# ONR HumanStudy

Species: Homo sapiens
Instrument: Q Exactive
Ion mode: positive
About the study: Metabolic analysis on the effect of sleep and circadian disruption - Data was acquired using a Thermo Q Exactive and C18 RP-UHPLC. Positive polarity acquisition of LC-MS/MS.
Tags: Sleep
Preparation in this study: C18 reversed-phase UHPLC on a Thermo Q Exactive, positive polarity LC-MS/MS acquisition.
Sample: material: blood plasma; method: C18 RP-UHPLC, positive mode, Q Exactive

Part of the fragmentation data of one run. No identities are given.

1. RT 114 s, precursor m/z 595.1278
485.3121 215
319.0488 74
318.0546 266
317.0467 999
306.8819 38
297.1266 37
190.7713 39
61.0020 33
54.0739 30

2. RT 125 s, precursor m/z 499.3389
499.3378 262
391.8081 33
352.2957 46
234.9309 29
199.1545 118
198.1489 999
178.0550 32
102.0912 577
100.0756 223
99.0815 29

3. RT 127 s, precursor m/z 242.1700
129.0742 69
128.0706 999
123.1168 52
105.0378 24
102.0913 162
100.0756 129
95.0862 10
81.0706 17
70.0658 10
62.0609 25

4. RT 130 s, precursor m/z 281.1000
224.0284 196
223.0349 115
222.0315 808
182.0179 138
181.0245 81
180.0210 687
178.0417 23
176.0265 14
152.0264 14
143.0731 11
61.0845 29
60.0812 999

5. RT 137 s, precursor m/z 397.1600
397.1596 999
375.1068 7
361.1883 29
339.9761 7
290.2950 8
111.0812 6

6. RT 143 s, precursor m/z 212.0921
212.0948 611
194.0811 268
184.0969 351
181.1030 52
167.0921 91
166.0862 999
152.0705 318
151.1128 78
150.0914 182
149.9415 46
138.0932 93
124.0757 567
123.0814 45
120.0822 117
119.0602 232
95.0862 44
94.0650 230
92.0581 88
91.0540 622
88.9532 48
88.0756 331
83.0222 149

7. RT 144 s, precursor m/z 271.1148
271.1146 999

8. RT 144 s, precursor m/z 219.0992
219.1023 928
203.1204 67
201.1328 109
201.1149 117
200.1312 879
198.0030 191
197.0136 61
196.9432 297
195.9454 94
190.9655 225
176.9730 62
174.9849 412
172.9530 999
158.0831 77
154.9436 286
146.0620 214
136.9331 60
105.0342 61
90.9766 685
84.9606 61
81.0344 61
56.9655 115

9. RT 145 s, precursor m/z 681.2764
638.4595 36
430.1683 225
429.1662 944
411.1615 189
383.1654 46
366.1446 42
301.1581 141
299.1415 64
286.1259 212
285.1224 999
284.1320 135
283.1466 42
268.1199 59
267.1170 301
266.1205 123
238.1249 55
225.1065 60
224.1075 259
153.0753 67
152.0705 878
102.0556 62
101.0240 48

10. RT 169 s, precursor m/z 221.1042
205.1338 72
199.9967 999
198.0035 64
194.9943 204
193.0409 43
181.9876 54
177.0082 46
176.9809 840
175.0305 169
174.9850 324
90.9766 491
72.0809 308
52.0303 36

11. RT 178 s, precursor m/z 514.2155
430.8566 50
395.1874 71
394.1833 297
205.1001 242
188.0707 349
163.0963 87
162.0911 999
134.0972 64
120.0820 228
102.0914 383
61.0069 35

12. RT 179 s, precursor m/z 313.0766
313.0767 943
247.1081 41
246.1060 183
245.1027 156
220.0181 81
219.0256 61
218.0228 43
173.0583 35
158.0813 67
158.0065 486
157.0806 374
157.0147 299
156.0766 999
156.0112 378
155.0687 75
154.0609 50
127.0500 41
110.0599 45
109.0477 194
108.0443 463
93.0524 84
92.0493 240

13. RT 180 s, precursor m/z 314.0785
314.0794 491
269.1321 44
247.1124 62
246.1063 82
245.1026 212
230.0797 52
227.1190 45
220.0229 113
173.0607 41
159.0126 117
158.0814 112
158.0092 708
157.0807 256
157.0146 103
156.0767 999
156.0114 90
155.0691 67
154.0611 45
109.0478 99
108.0443 449
92.0493 169
68.0497 48

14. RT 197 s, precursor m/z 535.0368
535.0438 108
414.2398 39
349.9828 36
348.9767 509
347.9710 66
319.9933 39
303.9952 156
302.9873 830
301.9793 290
293.9598 112
278.9919 34
223.0285 31
189.0783 86
188.0739 999
183.9530 44
144.0863 141
142.0701 136
89.0603 39
71.0643 25

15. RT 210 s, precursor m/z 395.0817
373.0751 228
372.0644 724
328.0808 301
315.0641 54
314.0623 176
310.0693 68
300.0829 79
296.0518 99
286.0697 67
283.0788 62
282.0695 449
210.1429 82
208.1264 109
206.1211 59
202.1090 60
184.0743 54
134.0696 100
134.0374 44
133.0648 999
123.1179 82
81.0705 57
57.9248 39

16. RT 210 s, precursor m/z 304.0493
281.0384 193
264.0298 90
263.9077 185
263.0234 639
259.0242 63
258.0179 999
241.0130 83
240.0074 905
228.0096 90
217.9584 88
214.0315 267
212.9856 75
212.9545 218
209.9974 482
197.0231 65
196.0180 671
194.9405 380
180.1038 162
133.0648 553
122.0734 133
109.0658 78
55.9352 171

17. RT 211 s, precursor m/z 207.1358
207.1384 39
203.9381 32
191.0703 22
185.9304 12
184.9691 28
167.0149 19
162.0073 58
149.0613 12
145.0020 13
143.9968 514
138.9931 13
125.9862 182
120.9807 96
115.9641 32
102.9701 241
84.9597 999
56.9656 12

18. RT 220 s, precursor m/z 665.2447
443.1545 110
333.1075 190
316.1424 214
316.1042 106
315.1381 751
315.1009 509
297.0901 40
291.1007 66
287.1419 29
269.0958 99
234.0979 39
233.0915 316
233.0710 40
232.0875 87
205.1005 89
189.0740 125
188.0706 999
187.0894 77
162.0568 95
160.0773 41
146.0608 64
101.0243 99

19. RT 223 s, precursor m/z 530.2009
484.1678 30
466.1588 38
461.1507 26
448.1447 30
445.1390 69
444.1443 267
443.1410 999
426.1336 94
425.1302 357
408.1223 40
407.1193 145
363.1847 87
346.1781 33
345.1736 99
327.1624 82
213.9691 263
195.9588 299
190.9532 399
172.9427 489
154.9319 144
136.9216 30
56.9651 35

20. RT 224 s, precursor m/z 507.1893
464.1265 50
445.1483 51
444.1455 284
443.1424 999
425.1383 273
408.1295 52
345.1397 89
327.1296 67
325.1107 78
270.1976 804
255.1767 54
231.9829 58
213.9691 442
213.9349 52
199.1132 132
195.9610 299
190.9562 414
172.9426 539
154.9332 60
121.1025 187
115.9654 208
89.0602 61

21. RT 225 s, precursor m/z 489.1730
445.1465 36
444.1454 277
443.1406 999
426.1364 58
425.1307 376
408.1297 48
407.1278 166
363.1902 104
345.1789 157
327.1678 146
213.9717 91
202.1099 29
195.9618 153
190.9538 247
183.0143 30
172.9425 291
154.9340 50
123.1177 25
123.0422 36
89.0602 26
56.9654 36

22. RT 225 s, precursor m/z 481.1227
464.2890 110
447.3522 74
438.4555 58
419.2976 64
381.7577 71
330.9536 59
284.9649 55
271.2053 290
270.1972 999
255.1760 90
253.1966 65
199.1144 253
172.1264 55
164.9207 438
162.0778 55
142.9409 83
121.1026 320
104.1077 56

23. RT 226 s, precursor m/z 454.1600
413.2718 113
393.0824 30
383.6958 34
253.1991 43
252.8931 32
202.1088 51
142.9386 999
137.1037 34
129.9837 27
82.0219 26
81.0889 36

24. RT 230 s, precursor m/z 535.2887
535.2903 149
516.8427 23
510.4374 26
485.3568 25
445.1625 37
360.2585 337
359.2553 999
199.0225 66
195.9602 28
194.9490 31
190.9547 37
185.1881 18
176.9376 21
172.9446 30
163.0015 22
109.9135 19
89.0601 38
76.0175 18
68.9744 18
52.9581 19

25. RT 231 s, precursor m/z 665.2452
529.2181 193
511.1977 295
443.1527 215
333.1078 250
316.1420 215
316.1059 192
315.1382 899
315.1011 999
315.0628 87
291.1003 62
269.0956 202
233.0919 514
232.0875 140
229.0999 161
215.0836 130
205.1003 205
189.0772 132
188.0707 869
187.0893 185
172.0758 224
162.0560 62
101.0242 203

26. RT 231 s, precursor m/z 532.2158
487.1957 87
486.1853 230
446.1595 200
445.1566 679
428.1540 73
427.1458 251
409.1402 73
365.2065 80
347.1945 117
258.2333 26
218.9763 38
213.9693 757
195.9589 876
190.9533 884
177.9499 30
174.9403 30
172.9427 999
154.9320 255
136.9226 69
133.0874 34
89.0603 47
56.9655 31

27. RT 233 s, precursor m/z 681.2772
511.2084 62
430.1763 77
429.1750 275
300.1472 109
299.1376 999
241.0258 62
152.0722 328
147.8182 49
129.1034 65
72.9749 53

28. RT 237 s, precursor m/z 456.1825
415.1528 104
266.8653 13
255.2120 18
254.8076 16
142.9387 999
89.0602 18
84.0224 12

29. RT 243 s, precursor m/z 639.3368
447.2360 170
445.2972 24
427.2904 28
409.2793 30
389.8347 26
272.2122 74
271.2051 431
254.1976 211
253.1945 999
253.1699 52
233.8890 21
173.1352 83
171.1186 25
159.1185 22
157.1035 21
147.1178 44
145.1025 23
134.1485 23
133.0868 29
99.0445 72
89.0602 43
87.0444 25

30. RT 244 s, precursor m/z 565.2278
529.2156 69
511.1987 347
360.1339 216
359.1233 768
343.1308 132
342.1226 284
341.1124 999
313.1226 411
257.0942 130
231.1162 166
229.1002 249
215.0835 84
208.1178 69
207.1126 533
199.0873 101
190.0891 158
189.1052 183
184.0750 80
172.0783 218
164.0943 286
162.0936 165
148.0776 170

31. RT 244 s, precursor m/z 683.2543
529.2162 268
512.2032 107
511.2077 437
333.1488 420
317.1179 292
316.1043 146
315.1353 356
315.1015 999
300.1460 104
299.1383 196
299.1066 117
269.0946 124
231.1158 213
230.1063 99
229.0985 130
215.0836 232
190.0889 329
188.0734 288
187.0890 95
172.0780 390
162.0933 103
148.0770 111

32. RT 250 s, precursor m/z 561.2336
531.2218 427
530.2179 66
529.2142 114
471.2083 107
442.2496 63
421.7162 59
313.1205 91
300.1085 122
299.1008 999
253.0986 83
245.0934 58
189.1591 54

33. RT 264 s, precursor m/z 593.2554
570.2462 23
553.2404 41
552.2312 111
490.2886 16
473.2761 75
472.2734 240
470.2709 13
455.2731 51
454.2640 138
344.1779 19
343.1674 12
305.1891 23
304.1760 21
303.1694 326
232.0658 11
229.9675 44
184.0733 70
181.1077 41
180.1019 999
166.0872 12
126.0915 12
124.0772 79

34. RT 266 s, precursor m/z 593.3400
552.2381 19
473.2831 18
472.2828 46
454.2684 35
375.7457 11
345.1789 17
344.1782 40
305.1898 16
304.1729 77
303.1693 408
303.1376 21
229.9674 15
184.0732 152
181.1055 82
180.1018 999
124.0757 72
104.1077 17
86.0972 16

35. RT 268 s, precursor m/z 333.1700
333.1662 999
310.1365 47
309.8737 34
305.1293 62
295.8817 26
292.1257 38
288.1228 127
287.1157 885
284.1503 28
269.1091 168
263.9697 26
261.1377 85
243.1299 174
188.0752 22
118.9366 24
95.0861 42
85.1015 29
81.0704 30
69.0705 40
57.0707 22
55.9312 25

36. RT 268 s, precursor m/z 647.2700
642.9974 71
444.5386 67
318.2859 52
304.1323 62
300.1426 159
299.1373 999
264.2709 207
262.2567 231
190.0877 88
89.0599 64
79.9544 50
68.9271 45

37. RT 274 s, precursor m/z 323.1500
323.1509 999
290.7414 51
265.1252 52
163.1142 69
146.1292 54
130.1598 48
123.0824 57
95.0862 76
83.0860 57
69.0706 52
58.0657 46
57.0704 49
56.0552 43

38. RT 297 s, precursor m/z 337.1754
299.0632 283
147.1181 127
134.0348 135
133.1029 115
125.0977 96
123.1181 134
121.1025 273
109.1015 476
107.0862 153
105.0707 99
97.1018 225
95.0854 780
93.0707 337
91.0548 83
83.0864 410
81.0700 999
79.0549 121
69.0702 631
67.0546 536
57.0706 109
57.0342 165
55.0550 352

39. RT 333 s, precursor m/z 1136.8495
1036.3872 11
809.5842 61
808.5829 84
749.5137 70
626.5306 43
625.5154 108
604.5482 14
603.5468 36
184.0764 139
147.9864 16
146.9840 999
109.1025 33
97.1021 12
95.0866 74
86.0975 404
83.0864 18
81.0708 85
71.0863 13
71.0737 13
69.0708 12
67.0552 48
57.0705 23

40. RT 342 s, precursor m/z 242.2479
242.2510 999
226.1831 31
224.2366 44
186.2240 14
184.2083 8
142.1608 38
111.1176 12
109.1021 11
98.0970 11
97.1010 71
95.0863 34
85.1019 50
84.0808 130
83.0855 111
81.0706 36
71.0858 95
70.0654 108
69.0701 114
67.0550 35
57.0703 115
56.0501 8
55.0546 80

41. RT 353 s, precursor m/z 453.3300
453.3334 329
414.2766 79
413.2656 460
301.1435 24
188.0427 114
187.0365 999
176.9581 18
111.1239 19
110.9286 16
95.0861 24
83.1182 17
81.0706 29
73.8754 17
57.0705 19

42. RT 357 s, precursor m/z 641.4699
641.4722 232
363.2381 20
362.2354 217
361.2321 999
359.2174 19
343.2225 17
325.2108 35
299.2569 17
281.2466 15
263.2355 19
245.2253 14
111.1161 14
97.1005 18
95.0851 11
83.0851 13
69.0696 15

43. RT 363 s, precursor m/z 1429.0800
728.8635 29
649.5291 111
520.5634 32
378.8299 27
184.0759 111
146.9817 999
105.0713 26
100.1272 26
95.0859 28
86.0964 539
81.0705 37
71.0739 24
67.0549 33
66.9114 22
57.0705 38

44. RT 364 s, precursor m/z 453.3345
453.3329 290
447.9003 20
188.0431 70
187.0366 999
131.0119 15
71.0862 22
57.0706 63

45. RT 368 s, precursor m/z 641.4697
405.7541 31
362.2356 215
361.2321 999
131.0247 25
98.0037 22
97.1015 27
95.0862 25
83.0862 33
73.0289 40
69.0708 30
57.0706 27
57.0342 27

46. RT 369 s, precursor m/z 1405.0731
990.8369 31
877.0466 34
808.5876 101
780.3016 29
626.5264 31
625.5202 41
347.8940 23
314.1923 25
257.9006 26
184.0758 98
146.9818 999
97.1013 29
95.0865 49
86.0964 491
85.1015 36
83.9135 20
81.0707 27
77.9562 20
57.0705 35
52.9653 18

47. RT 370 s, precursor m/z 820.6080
625.5241 12
185.0769 44
184.0734 999
184.0504 33
146.9817 283
125.0002 45
95.0862 13
86.0964 265
81.0705 27
71.0863 29
71.0736 12
69.0706 13
67.0549 13
60.0814 25
57.0706 37

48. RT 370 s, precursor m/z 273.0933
273.0939 999
256.2652 22
150.1043 33
106.0865 41
88.0764 19
87.0446 23
51.9286 11

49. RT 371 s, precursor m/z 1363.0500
1163.2410 38
782.5782 43
628.7365 32
599.5044 46
484.1754 32
483.1531 33
346.3058 27
302.6870 27
216.7757 30
184.0755 182
146.9818 999
95.0859 27
86.0964 394
84.9073 28
81.0705 48
71.0863 26
71.0735 25
57.0704 45

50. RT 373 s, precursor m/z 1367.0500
1045.4288 43
883.3736 46
749.5167 44
547.4565 35
421.2831 39
184.0731 305
146.9817 999
109.1026 32
91.9295 34
89.0180 31
86.0965 434
83.0860 40
71.0860 31
67.0547 34
57.0705 35

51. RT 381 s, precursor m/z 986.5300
783.5751 122
696.9943 77
512.8892 56
285.1875 55
245.9255 57
151.8477 54
146.9820 999
130.8694 47
86.0972 328
67.9128 46

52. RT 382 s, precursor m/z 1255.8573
1011.3227 63
985.4399 64
356.1357 50
281.0173 49
275.2889 45
184.0748 133
146.9818 999
95.0858 44
86.0965 507
81.0705 49
71.0866 49
69.0707 36

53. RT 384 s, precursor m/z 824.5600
186.0821 21
185.0793 87
184.0733 999
162.9576 74
146.9818 240
89.9885 17
87.1003 21
86.0964 354
71.0737 25
58.9448 15

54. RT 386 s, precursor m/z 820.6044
738.7388 11
625.5219 11
585.5245 11
562.7535 12
474.0659 12
417.2336 11
366.6870 11
185.0793 59
184.0734 999
146.9818 369
125.0013 57
97.1020 15
95.0863 41
86.0964 300
85.1016 13
83.0862 11
81.0705 15
71.0862 19
71.0734 14
67.0548 19
60.0816 12
57.0706 35

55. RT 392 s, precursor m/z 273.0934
273.0937 999
263.2722 12
170.8038 14
164.9689 14
150.1042 28
87.0448 22
54.9714 12
53.9858 9

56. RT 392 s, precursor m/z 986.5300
782.5819 176
599.5115 72
439.4861 47
236.9756 55
216.0570 39
209.2463 49
187.8336 43
176.0747 44
146.9817 999
130.9094 42
86.0963 366
57.0704 42
53.9832 37

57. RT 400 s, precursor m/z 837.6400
827.9498 10
185.0770 68
184.0734 999
184.0504 34
158.9660 11
146.9818 141
125.0013 41
86.0964 198
73.0290 15
60.0814 12

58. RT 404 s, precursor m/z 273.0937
273.0937 999
257.1720 12
230.1549 11
150.1040 23
147.1214 11
87.0445 21

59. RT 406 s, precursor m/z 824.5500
643.4818 33
629.9636 24
408.7943 29
385.0006 28
335.3065 28
242.1250 25
198.0912 49
185.0793 33
184.0734 999
162.9580 127
146.9820 390
125.0004 27
109.1024 25
86.0964 455
81.0704 38
71.0862 29
57.0706 22

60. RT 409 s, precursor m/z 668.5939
668.5945 999
294.9965 8

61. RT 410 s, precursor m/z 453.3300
453.3348 241
429.7697 29
413.2689 40
256.8903 23
235.2324 23
235.0059 21
188.0424 94
187.0365 999
71.0863 21
55.0572 16

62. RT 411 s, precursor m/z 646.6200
628.6124 26
490.1009 17
281.2689 22
280.2629 103
265.2750 22
264.2681 271
263.2556 236
262.2523 999
251.2580 16
250.2521 91
164.9224 29
137.0703 12
121.1025 15
95.0858 18
82.0657 50
81.0704 27
69.0703 14
67.0548 22
56.9680 12
54.0716 11

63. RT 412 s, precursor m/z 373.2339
373.2380 228
369.0309 54
328.2345 220
327.2264 999
305.7935 52
300.8759 56
288.1848 55
128.0611 48
121.0123 51
90.9766 858
